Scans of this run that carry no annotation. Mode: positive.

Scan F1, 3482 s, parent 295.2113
strong (>30%): 225.0150
medium (5-30%): 73.0021 91.0201 227.0341
weak (<5%): 57.0490 229.0460

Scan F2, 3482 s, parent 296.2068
strong (>30%): 224.9971 226.0611
medium (5-30%): 58.9100 72.9680 73.9711 86.9390 91.0440 226.9050 227.9191
weak (<5%): 56.9680

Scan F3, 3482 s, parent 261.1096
strong (>30%): 57.0320 95.1060 131.1251 132.0520 148.8660 159.9820 189.0021 203.2170 215.0390 243.0760
medium (5-30%): 91.1140 105.1240 109.0201 114.1150 160.8590 170.1071 172.9120 244.0240

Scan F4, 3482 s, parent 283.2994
strong (>30%): 87.9781 141.9991 143.0350
medium (5-30%): 54.9160 83.0700 89.0291
weak (<5%): 44.9630 69.0540 71.1010 72.0141 85.1140 95.0720 148.9430 178.0171 195.0710 208.0811 212.0890 249.1840

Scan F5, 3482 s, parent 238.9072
strong (>30%): 73.0230 90.9830 105.0870 220.9521
medium (5-30%): 56.9470 58.9661 89.0340 109.0540 120.9170 123.0951 125.1000 133.1090 136.9390 163.0141 167.0841 175.1450 183.0461 193.1120

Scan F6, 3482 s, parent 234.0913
strong (>30%): 111.0571 155.0630 173.0630 217.1010 234.0950
medium (5-30%): 42.9180 44.9010 54.9560 56.9950 71.0061 83.0040 84.9800 88.9820 101.0580 129.0660 195.7741 198.9471 213.7961

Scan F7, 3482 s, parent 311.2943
strong (>30%): 221.0540 225.0880 239.0180
medium (5-30%): 56.9870 73.1050 91.0250 227.0600
weak (<5%): 58.9770 68.9670 71.0230 83.0220 85.0180 97.0331 101.0021 149.0161

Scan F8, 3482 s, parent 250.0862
strong (>30%): 57.0541 81.0960 100.9321 119.0080 162.0700 193.9710 204.0401 232.0810
medium (5-30%): 57.9860 78.9950 105.1170 118.0321 151.1390 159.9631 160.9700 205.9180 222.0570 227.0140

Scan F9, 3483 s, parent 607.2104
strong (>30%): 220.9941 225.0621 226.9820 241.0541 295.0040 299.0410 301.0561 557.7750
medium (5-30%): 72.9410 148.9310 170.9541 240.1480 352.0800 429.9100 442.8820 446.9230 467.9780 547.4421

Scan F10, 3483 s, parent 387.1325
strong (>30%): 221.0390 223.1760 225.0211 227.0380 241.0450 300.9810
medium (5-30%): 72.9851 90.9891 148.9990 150.9211 167.0051 222.7900 226.0320 228.8790 239.0271 240.1180 296.9961 299.0130

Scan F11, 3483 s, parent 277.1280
strong (>30%): 57.0301 59.9591 236.1640
medium (5-30%): 55.0020 59.0240 95.0090 99.0020 100.9960 136.0451 155.0700 158.0210 164.0181 187.1801 218.0911 218.8871 221.9841 236.9430 249.7440

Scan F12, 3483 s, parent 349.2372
strong (>30%): 147.0870
medium (5-30%): 56.9580 99.9941 122.9881 148.8351 204.9561 228.8660 229.2420
weak (<5%): 58.9740 80.9740 94.9911 119.1030 120.0170 137.1601 180.9090 212.1071 220.0770 271.3320

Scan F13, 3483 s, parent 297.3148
strong (>30%): 56.9790 91.0940 225.0480 226.9500
medium (5-30%): 68.9850 70.9660 72.9890 75.0260 81.0530 83.0120 85.0491 97.0770 111.1000 121.1610 225.9610 228.9930 281.0770 282.9661

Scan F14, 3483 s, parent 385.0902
strong (>30%): 221.0891 224.9951 239.0130
medium (5-30%): 72.9710 91.0080 99.0031 149.0491 159.8550 166.9960 227.0311 244.0170 295.0800 299.0170
weak (<5%): 169.8700 171.9450 261.9171 280.9030 283.1090

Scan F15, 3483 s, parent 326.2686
strong (>30%): 57.0191 58.9761 70.9700
medium (5-30%): 57.9480 84.9970 86.9441 87.9661 88.9490 95.0040 99.0051 101.0871 117.0611 121.0950 127.0340 183.0800 242.0730 280.2071 281.1170

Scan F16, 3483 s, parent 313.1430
strong (>30%): 54.8960 56.9820 71.0430 81.0011 91.0721 92.1020 121.0280 139.0811 149.0830 151.0180 185.0890 203.0810 224.9300 226.1461
medium (5-30%): 82.0490 97.0530 110.9560 149.9940

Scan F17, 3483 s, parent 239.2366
strong (>30%): 56.9050 73.0051 88.9970 91.0200 105.0510 221.0470
medium (5-30%): 58.9880 69.0541 81.0510 94.9300 109.0920 111.0990 123.1651 134.9350 148.9881 163.0680 183.1290 211.1501

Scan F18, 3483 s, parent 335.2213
strong (>30%): 149.0080
medium (5-30%): 56.9751 83.0660 85.0740 109.0500 120.9990 240.7350 275.0601
weak (<5%): 69.0330 91.1251 95.1040 111.1480 170.9120 191.1900 221.0371 241.2260 243.2040 248.1730

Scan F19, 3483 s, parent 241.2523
strong (>30%): 54.9050 56.9850 69.0580 81.0760 83.0711 94.9900 97.1020 104.9440 156.9100 185.0650 222.9920
medium (5-30%): 71.0820 111.1071 141.0631 159.1590 162.9670 194.9650 213.1530

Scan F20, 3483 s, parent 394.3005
strong (>30%): 84.9601 113.0201 135.0050 137.8450 148.9040 157.0560 164.1540 166.9890 177.0460 181.1160 219.0381 220.0990 244.9770 282.0590 331.1050 336.1041 341.1100 377.0961

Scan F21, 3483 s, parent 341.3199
strong (>30%): 73.0890 91.0361 99.0500
medium (5-30%): 54.9770 325.0870
weak (<5%): 56.9390 94.9430 269.1110 324.6930

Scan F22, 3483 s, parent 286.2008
strong (>30%): 145.0320 160.9311 163.0260 217.1281 218.9210
medium (5-30%): 55.8990 71.0380 85.0060 97.0800 141.8910 152.9410 214.9380 216.7801 243.9571 244.7560 245.1341 262.7610 263.0650

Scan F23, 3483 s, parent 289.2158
strong (>30%): 99.0151
medium (5-30%): 56.9210 68.9600 71.0321 85.0560 90.9740 95.0190 109.0401 111.0070 121.1421 123.1011 135.1040 161.1941 163.9070 216.9800 228.9871 270.9660 271.2860

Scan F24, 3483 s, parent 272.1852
strong (>30%): 54.9950 56.9520 71.9890 83.0310 88.0540 93.0760 111.0460 125.0781 140.0610 142.0510 143.0921 144.8250 164.2001 201.8650
medium (5-30%): 99.0381 155.0650 199.9560 237.0971

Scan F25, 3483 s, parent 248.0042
strong (>30%): 57.0200 98.9080 126.9520 138.1411 153.0481 166.1011 178.0171 220.1000 225.1171 230.1311
medium (5-30%): 57.8961 69.0830 115.0950 160.9510 161.9171 169.7950 213.1691 237.8511

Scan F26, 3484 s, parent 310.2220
strong (>30%): 58.9100 101.0611
medium (5-30%): 56.9140 59.9451 68.9671 97.0850 147.1941 181.0130 209.2240 226.1091 264.1830 265.0570
weak (<5%): 87.9961 179.0871 204.1370 224.1250 238.2191 269.8240

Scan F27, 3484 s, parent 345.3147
strong (>30%): 204.1080 222.0491
medium (5-30%): 70.9570 121.0061 153.0571 162.9110 203.0440 205.0690 213.1221 216.2410 254.7870 326.9980 328.2040
weak (<5%): 92.9720 133.0350 188.8370 214.1561 249.1120

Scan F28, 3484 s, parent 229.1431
strong (>30%): 88.9370 99.9800 101.0110 114.0230 184.0171 212.0191
medium (5-30%): 56.8920 68.9980 70.0890 86.1070 88.0630 108.0680 109.0450 114.9640 117.0891 156.0541 160.0491 201.8080

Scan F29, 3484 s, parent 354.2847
strong (>30%): 59.0460 87.0820 103.1030
medium (5-30%): 56.8940 85.0411 87.9090 99.0690 100.9440 109.0690 117.0130 142.0090 196.9370 200.1050 209.9980 301.1300 309.2811 319.2231 337.3850

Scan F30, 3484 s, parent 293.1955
strong (>30%): 56.9731 101.0370 157.0870 161.1460 171.1220 203.0060 221.0130 237.9900 277.1911
medium (5-30%): 102.1290 149.8260 159.1430 164.0870 181.0160 181.9630 226.1250 234.9891 276.2720

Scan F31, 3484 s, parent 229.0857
strong (>30%): 100.0670 108.0240
medium (5-30%): 54.9691 68.9950 83.1040 88.0430 95.0890 109.0621 114.0010 114.9980 123.0360 150.9791 173.0300
weak (<5%): 56.9040 73.0431 105.0821 107.0950 110.9600

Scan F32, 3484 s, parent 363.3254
strong (>30%): 56.9510 149.0110
medium (5-30%): 250.8951
weak (<5%): 109.1290 111.1131 217.2060 218.8120 251.2710 309.0301 327.2321 345.3570

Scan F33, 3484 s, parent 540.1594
strong (>30%): 301.0430 301.9491 303.0980 363.0470 419.0930 467.8210 507.1031
medium (5-30%): 168.9411 169.9390 283.0770 298.9770 325.9571 396.0370 417.3000 418.1210 505.1840 522.4221 523.2521

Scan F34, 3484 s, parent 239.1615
strong (>30%): 73.0230 89.0980 91.0591 105.1090 221.1080
medium (5-30%): 56.9850 58.8980 81.0290 83.0601 95.0671 109.1250 119.0840 123.0290 133.1151 137.0480 162.9590 164.9160 179.1031

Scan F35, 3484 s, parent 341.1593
strong (>30%): 73.0311 90.9611 99.1350 325.0130
medium (5-30%): 54.9010 74.9191 81.0870
weak (<5%): 57.0140 71.0061 83.0070 84.9670 92.9740 107.0780 148.9900 229.1040 277.2090 285.0610 322.9450

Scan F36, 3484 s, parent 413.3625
strong (>30%): 56.9550 100.9980 108.9050 111.0220 114.9930 129.0481 170.9960 174.8210 188.9651 203.0320 287.9270 300.8520 301.3461 332.3130 342.9970 352.0380
medium (5-30%): 86.9530 260.8181

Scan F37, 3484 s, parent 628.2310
strong (>30%): 220.9981 222.9790 225.0400 227.0010 239.0560 241.1441 243.1491 296.8671 300.8920 314.9741 371.0171
medium (5-30%): 149.0960 167.0360 297.2581 354.9560 359.1731 373.1271 435.1160

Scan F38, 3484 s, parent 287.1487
strong (>30%): 68.9630 99.0011 111.0390 161.9770
medium (5-30%): 54.9400 56.9670 62.9440 64.9470 80.9900 83.0490 118.9360 125.0130 160.9690 175.0570 213.1781 215.1150 218.0920 269.2361

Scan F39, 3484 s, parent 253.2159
strong (>30%): 56.8931 99.0141 123.0771 141.0180 179.1050 197.1620
medium (5-30%): 68.9880 70.9930 81.0610 83.0930 85.0330 95.1240 109.1080 121.1030 136.9550 151.0821 207.1431 217.1230

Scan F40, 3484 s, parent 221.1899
strong (>30%): 72.9990 91.0201
medium (5-30%): 75.0681 95.0981 137.0440 160.9850
weak (<5%): 76.9861 92.9980 105.0360 123.0660 147.0501 165.0480 179.1060 193.0960 203.0731 207.0101

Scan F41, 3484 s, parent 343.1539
strong (>30%): 72.9540 90.9371 105.0871 162.9890 220.0261
medium (5-30%): 54.9640 56.9820 74.9860 85.0990 86.0961 91.9861 92.9851 98.9321 165.0490 202.0371 269.0430 283.0250 326.9000

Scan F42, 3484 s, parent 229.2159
strong (>30%): 100.1190
medium (5-30%): 54.9510 69.0260 83.0490 88.1160 95.1080 107.9550 114.0620 114.9911
weak (<5%): 56.9830 81.0410 101.0520 104.9500 109.0420 123.1301 142.1120 151.0210 211.1671

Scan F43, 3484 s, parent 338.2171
strong (>30%): 101.0940
medium (5-30%): 56.9591 69.1020 79.0140 87.0671 87.9750 98.9061 106.9691 109.1160 111.0810 144.9860 171.0650 194.9160 214.9581 232.9760 235.2261 276.1431 303.1041

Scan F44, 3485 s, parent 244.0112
strong (>30%): 223.9281
medium (5-30%): 58.9630 69.0980 86.1120 93.0260 94.9370 107.0060 108.9020 123.1151 130.9910 134.9821 140.0431 159.0071 163.1270 173.1560 177.0860 218.8510 229.0870

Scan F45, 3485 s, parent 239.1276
strong (>30%): 54.9670 56.9450 68.9761 81.0320 83.0451 95.0440 109.0370 111.0520 123.0131 125.0900 213.1740 223.0740
medium (5-30%): 85.0310 97.1220 104.9920 159.0501 162.9380 198.9360

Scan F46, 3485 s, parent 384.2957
strong (>30%): 58.9220 85.0851 123.0930
medium (5-30%): 70.9161 87.9750 95.0151 111.0270 113.9480 117.1101 188.0371 201.8260 226.0411 245.2690 257.1371 269.0120 281.9290 285.9731 328.1380

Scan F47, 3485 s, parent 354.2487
strong (>30%): 58.9040 87.0620 102.9660
medium (5-30%): 57.0160 72.9520 80.0250 85.0880 111.0991 112.0760 119.0021 159.0460 163.1571 181.9770 209.9440 265.1400 280.7951 295.2480 337.3150

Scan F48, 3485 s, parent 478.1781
strong (>30%): 149.0520 167.0081 221.1690 223.1121 224.9230 226.9960 239.0341 241.0361 295.1010 297.0691 298.9850 300.9670 371.0291
medium (5-30%): 150.9981 222.1001 226.0250 240.0070 296.0610

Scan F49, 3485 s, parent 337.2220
strong (>30%): 56.9540 58.9041 87.0651 95.0690 319.2910
medium (5-30%): 97.0030 99.0650 127.0061 132.0131 178.9350 193.0251 209.0340 224.7720 232.9950 249.0760 273.1140 291.2670 309.1700

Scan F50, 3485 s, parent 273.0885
strong (>30%): 57.0540 69.1010 70.9981 81.0931 95.0720 109.0350 119.1351 129.1520 146.9870 173.1811 175.0120 189.1171 197.0811 199.1850 255.0611
medium (5-30%): 107.0570 111.1391 227.2270

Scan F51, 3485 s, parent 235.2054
strong (>30%): 56.9331 57.9290 94.9960 140.9580 180.1080 219.0540
medium (5-30%): 56.0480 58.9430 77.0080 104.1011 105.0790 107.1061 122.9430 133.0790 135.0490 159.0741 178.0971 193.1411

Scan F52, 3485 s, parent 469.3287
strong (>30%): 99.1360 101.0471 102.0760 113.0660 121.0620 128.0121 149.1480 231.8040 311.6960 327.7210 329.0870 331.7671 335.3060 371.0930 396.2310 405.3521 437.2510 451.0010

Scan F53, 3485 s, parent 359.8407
strong (>30%): 91.0230 99.0630 163.0470
medium (5-30%): 73.0310 87.1130 99.9151 100.9720 101.9260 105.1331 134.8440 141.9621 157.9141 177.9270 211.8871 223.9551 250.1531 306.7110 325.6730

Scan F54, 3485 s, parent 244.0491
strong (>30%): 144.9841 160.9980 162.9480 216.9770 221.9901
medium (5-30%): 54.9431 86.0861 86.9310 99.0731 114.0801 118.9791 140.0310 159.0550 171.0500 178.9350 203.8940 218.9201 227.0971

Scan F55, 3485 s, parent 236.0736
strong (>30%): 56.9541 57.9470 95.0010 140.9140 180.0650 219.0170
medium (5-30%): 55.9480 58.8880 102.1310 104.0211 105.0620 107.0870 109.0610 121.1110 121.9881 133.0990 179.1620 218.2500

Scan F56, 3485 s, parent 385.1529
strong (>30%): 225.0560 227.0271 238.8891 301.0551
medium (5-30%): 72.9611 91.0910 149.0590 166.9750 169.0400 217.9460 221.0240 222.9461 226.0611 240.9380 241.2681 246.0181 296.9901 298.8101

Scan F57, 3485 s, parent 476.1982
strong (>30%): 149.1140 150.0060 167.0210 222.0221 223.0020 224.1351 225.0141 226.0700 226.9860 239.0790 240.2440 241.0431 295.9620 298.1271 299.9360 302.1151 372.0200 372.3361

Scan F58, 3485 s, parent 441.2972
strong (>30%): 99.0080 352.0160
weak (<5%): 315.0291

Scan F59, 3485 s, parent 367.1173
strong (>30%): 226.0150 243.9820
medium (5-30%): 58.8950 84.9590 261.9791
weak (<5%): 56.9200 68.9820 100.9550 108.1410 111.0540 116.9020 197.0620 205.2221 241.0810 243.0301 245.7641 320.7301 349.1910

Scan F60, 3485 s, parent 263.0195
strong (>30%): 56.9210 69.0101 95.1150 99.0480 112.9560 160.9891 162.1110 163.0170 217.0820 219.0760 245.1960
medium (5-30%): 123.1521 133.0690 144.9570 147.0380 216.7540 218.1230 234.9791

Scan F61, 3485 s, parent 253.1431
strong (>30%): 56.9910 98.9840 141.0420 196.9860 228.8931
medium (5-30%): 69.0280 70.9521 81.0620 83.0210 95.1170 96.9780 109.0500 123.0660 137.0440 151.0400 178.9500 225.0310 234.9241

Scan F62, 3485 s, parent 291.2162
strong (>30%): 56.9560 58.9430 109.1350 179.0570
medium (5-30%): 69.0010 83.1081 89.0030 95.0740 99.0361 101.1061 105.0330 120.9720 123.0370 128.9771 147.0600 203.0121 209.9690 231.1950

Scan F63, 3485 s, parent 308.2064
strong (>30%): 58.9800 100.9361
medium (5-30%): 73.0150 84.9900 89.1140 98.9801 114.8730 120.9630 122.1280 129.0500 135.0940 148.0890 164.0280 182.1631 191.9711 213.9971 280.2580 285.1240

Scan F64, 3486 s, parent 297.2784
strong (>30%): 225.1050 227.0400
medium (5-30%): 54.8991 56.9631 68.9860 73.0550 83.0940 85.0010 91.0940 93.0111 225.8810 226.1900 228.9100 280.9710 283.0240
weak (<5%): 70.9460 75.0330 97.0151

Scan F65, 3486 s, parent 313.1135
strong (>30%): 54.9681 91.0910 92.0591 148.9991 225.1561
medium (5-30%): 81.0480 99.0820 149.9740
weak (<5%): 56.9690 78.9860 226.0971

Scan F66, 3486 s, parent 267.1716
strong (>30%): 56.9570 69.0370 84.9301 95.0080 97.0640 98.9440 109.1260 123.1410 137.1240 207.0111 230.9480 244.0800 249.0790
medium (5-30%): 54.9781 83.0850 105.0401 111.0760 150.9271

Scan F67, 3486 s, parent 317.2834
strong (>30%): 84.9580 88.0640 95.1320 135.1001 147.1680 158.9391 179.0460 189.1261 201.1720 202.0820 204.1740 205.0830 216.2630 229.0111 242.9241 245.1421 256.9471 265.1720

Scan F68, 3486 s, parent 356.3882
strong (>30%): 57.0090 73.0041 91.0890 284.8590 285.8511 286.2200
medium (5-30%): 57.9250 68.9181 71.0220 82.9720 85.0130 92.0450 161.0241 176.9920 249.1291 269.1320 270.0870 339.9330

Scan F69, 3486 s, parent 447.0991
strong (>30%): 149.0020 360.9651
medium (5-30%): 71.0891 73.0131 85.0861 91.0420 98.9840 99.9810 167.0460 224.9760 343.0180 358.9930 360.0490
weak (<5%): 93.0370 223.0790 326.7520 429.2711 431.0970

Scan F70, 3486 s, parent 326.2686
strong (>30%): 98.9361 233.0440
medium (5-30%): 56.9231 59.0730 67.0160 94.9950 153.0870 174.8430 229.1571 250.9201 251.2690
weak (<5%): 109.0321 142.9431 151.9831 169.0020 171.1130 215.2210 227.9821

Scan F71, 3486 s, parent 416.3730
strong (>30%): 71.0620 73.0051 85.0830 111.0811 119.0830 129.0450 255.1260 345.8460
medium (5-30%): 56.9651 91.0531 92.0340 101.0281 123.0020 146.9601 344.9771 346.2111 398.2480 399.4500

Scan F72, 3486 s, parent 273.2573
strong (>30%): 56.9760 105.0310 118.9570 123.0071 166.9501 175.0420 183.1870 201.0210 203.0570 214.9551 217.1670 255.1430
medium (5-30%): 80.9781 107.0541 109.0971 110.9801 121.1530 146.9271

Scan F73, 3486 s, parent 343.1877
strong (>30%): 73.0160 91.0060 105.0520 163.0771 219.9931
medium (5-30%): 56.9850 74.9340 82.9980 101.0500 111.0090 143.0281 167.1610 202.0621 254.8190 297.0491 301.0351 326.8690 327.2120

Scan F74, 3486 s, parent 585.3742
strong (>30%): 102.0450 184.0640 284.2550 435.4980 447.8620
medium (5-30%): 80.9450 186.1300 201.9900 227.7771 244.8320 283.1250 337.2370 383.0491 402.4410 438.1090 467.2740 473.1860 491.2241

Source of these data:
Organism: Homo sapiens
Instrument: Orbitrap Eclipse
Study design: Lipidomics of NIST SRM 1950 reference plasma was used to test a capillary LC/nanoelectrospray method on an Orbitrap Tribrid instrument. MS/MS acquisition in the Orbitrap analyzer was compared with acquisition in the quadrupole linear ion trap (QLT), each in triplicate.
Sample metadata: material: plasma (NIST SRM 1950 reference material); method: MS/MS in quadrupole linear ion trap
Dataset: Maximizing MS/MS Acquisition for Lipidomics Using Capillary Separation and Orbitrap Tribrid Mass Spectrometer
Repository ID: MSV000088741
